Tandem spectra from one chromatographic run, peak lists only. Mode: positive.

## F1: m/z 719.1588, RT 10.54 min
strong (>30%): 117.0893 380.2402 389.2503 391.2277 410.2533 438.2858 447.2920 449.2668 662.7775 663.1079 663.4491 679.4573 696.7941 697.1349

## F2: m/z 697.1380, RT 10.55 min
strong (>30%): 697.1368
weak (<5%): 117.0897 175.1348 366.2306 371.2312 395.2477 409.2663 419.2601 447.2884 467.3019 505.3326 511.3303 621.4174 680.4589

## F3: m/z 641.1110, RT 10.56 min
strong (>30%): 117.0907 175.1323 313.1959 380.2444 389.2504 409.2659 409.7693 438.2876 438.7870 447.2916 467.3049 496.3228 505.3304 563.3729

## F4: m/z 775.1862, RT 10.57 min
strong (>30%): 775.1871
medium (5-30%): 697.4778
weak (<5%): 99.0809 173.0970 313.1975 389.2462 409.2580 512.3248 519.3209 548.3698 696.8019 726.1473 726.4822 773.6021

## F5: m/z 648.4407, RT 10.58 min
strong (>30%): 648.4410
weak (<5%): 175.1328 351.2236 380.2473 389.2513 409.2632 447.2917 467.3080 496.3271 505.3332 563.3754 621.4185 645.6779 645.9215

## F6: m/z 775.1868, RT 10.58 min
strong (>30%): 775.1850
medium (5-30%): 679.4550
weak (<5%): 117.0914 151.0844 186.1293 342.2183 389.2511 431.2828 438.2891 447.2938 697.4562 726.1513 726.4962 773.4847

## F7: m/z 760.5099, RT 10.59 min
strong (>30%): 760.5126
medium (5-30%): 711.8156 712.1442
weak (<5%): 175.1362 361.2200 403.2462 437.2777 447.2939 463.2835 697.1301 711.4806 712.4850 712.8121 737.5086

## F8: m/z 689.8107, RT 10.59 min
strong (>30%): 117.0893 361.2202 366.2250 389.2511 395.2492 395.7516 409.2623 419.2605 424.2685 447.2904 453.2925 482.3144 525.3489 648.4392

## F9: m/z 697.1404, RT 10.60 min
strong (>30%): 697.1397
weak (<5%): 395.2522 419.2631 424.2723 447.2931 453.2929 453.7902 477.3058 482.3096 563.3798 569.3730 621.4192 622.4191 679.4590

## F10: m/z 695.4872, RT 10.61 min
strong (>30%): 117.0898 366.2313 389.2497 395.2524 447.2934 453.2880 467.3084 477.3037 505.3395 511.3392 563.3768 648.1078 648.4385 679.4575

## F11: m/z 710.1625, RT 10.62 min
strong (>30%): 175.1350 186.1293 359.2273 388.2462 447.2914 475.3059 504.3231 521.3239 562.8751 621.4155 679.4647 706.4685 706.8014 707.1418

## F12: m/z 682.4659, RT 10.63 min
strong (>30%): 682.4657
weak (<5%): 117.0916 389.2504 409.2691 431.2789 433.2784 447.2933 460.2975 489.3186 491.3190 505.3350 563.3774 665.4458 679.4590

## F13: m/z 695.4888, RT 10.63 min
strong (>30%): 380.2465 389.2518 395.2529 409.2669 419.2598 424.2716 447.2949 477.3045 505.3366 511.3366 563.3794 651.4272 679.4605 693.2097

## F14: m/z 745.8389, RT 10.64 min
strong (>30%): 745.8386
medium (5-30%): 697.4668
weak (<5%): 375.2313 391.2273 417.2621 439.7842 446.2819 460.3034 468.2941 497.3225 526.3480 682.4586 696.8016 697.1412

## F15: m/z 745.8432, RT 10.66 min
strong (>30%): 745.8426
weak (<5%): 117.0907 186.1265 389.2523 419.2604 431.2777 453.2956 467.3133 497.3246 696.7992 697.1428 697.4748 737.5079 739.4863

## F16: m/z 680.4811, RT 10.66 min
strong (>30%): 117.0919 373.2359 389.2541 409.2687 431.2820 433.2797 438.2937 447.2919 460.3029 489.3219 491.3217 505.3358 621.4216 665.4498

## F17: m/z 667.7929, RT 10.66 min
strong (>30%): 667.7917
weak (<5%): 108.0876 117.0919 157.1054 175.1351 389.2508 438.2891 467.3120 505.3396 525.3435 563.3801 583.3982 621.4288 648.1115

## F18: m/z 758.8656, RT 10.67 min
strong (>30%): 115.0758 151.0848 319.1776 374.2327 380.2475 389.2516 409.2659 447.2927 490.8148 519.3347 563.3837 737.5170 755.1721 755.5012

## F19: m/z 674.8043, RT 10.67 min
strong (>30%): 117.0922 364.2256 373.2367 375.2385 380.2443 402.2626 409.2691 431.2796 433.2802 447.2937 460.3067 491.3176 518.3453 603.4140

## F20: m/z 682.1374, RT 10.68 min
strong (>30%): 682.1368
weak (<5%): 117.0912 175.1354 389.2538 402.2637 409.2700 431.2841 433.2804 447.2972 491.3243 496.3295 505.3389 665.4526 679.4651

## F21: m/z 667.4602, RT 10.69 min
strong (>30%): 667.4603
medium (5-30%): 447.2945
weak (<5%): 117.0919 233.1770 380.2535 389.2559 409.2698 438.2888 438.7973 467.3148 496.3323 505.3419 563.3823 621.4285

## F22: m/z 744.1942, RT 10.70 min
strong (>30%): 117.0919 233.1813 375.2387 389.2543 439.2835 447.2950 505.3381 526.3466 526.8449 621.4259 679.4669 696.8055 697.1415 740.8334

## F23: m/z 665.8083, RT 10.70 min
strong (>30%): 117.0929 175.1359 313.2006 380.2470 389.2539 409.2722 438.2950 447.2990 467.3128 496.3370 505.3411 525.3550 563.3822 621.4269

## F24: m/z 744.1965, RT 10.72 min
strong (>30%): 117.0925 313.2021 409.2726 410.2655 438.2948 439.2888 468.3045 496.3367 497.3308 526.3489 555.3693 737.5192 740.4919 740.8347

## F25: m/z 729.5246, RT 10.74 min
strong (>30%): 117.0936 157.1236 388.2517 389.2579 405.2547 446.2919 447.3000 467.3162 475.3110 504.3362 533.3583 682.1397 682.4761 682.8086

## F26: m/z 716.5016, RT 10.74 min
strong (>30%): 716.5012
medium (5-30%): 667.4742 667.8005 668.1362
weak (<5%): 99.0833 117.0940 157.1240 366.2360 380.2516 395.2589 438.2996 453.3062 563.3924 598.9122

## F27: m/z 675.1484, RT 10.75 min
strong (>30%): 115.0778 331.2150 351.2297 373.2476 375.2446 380.2491 431.2881 433.2821 438.2953 438.7960 447.3012 467.3150 489.8263 563.3829

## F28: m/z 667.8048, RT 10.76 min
strong (>30%): 667.8046
weak (<5%): 117.0926 351.2315 380.2544 389.2603 409.2766 409.7773 438.2977 447.3019 467.3188 496.3423 505.3448 563.3899 621.4320

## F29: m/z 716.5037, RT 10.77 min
strong (>30%): 716.5040
medium (5-30%): 668.1342
weak (<5%): 419.2688 424.2815 453.3012 453.8087 477.3117 482.3232 482.8273 511.8527 621.4339 667.4708 667.8049 668.4636

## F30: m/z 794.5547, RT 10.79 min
strong (>30%): 794.5537
medium (5-30%): 115.0760 313.2124 439.2892 489.3304 628.4177 668.1348 716.4993 730.8391 745.8547
weak (<5%): 409.2734 479.3019 667.8136 746.5201

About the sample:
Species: Mus musculus
Mass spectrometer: maXis
Treatment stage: Post-treatment
Time: day after treatment: d10
Material: feces
Method: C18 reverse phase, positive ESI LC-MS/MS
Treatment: drinking water only (control)
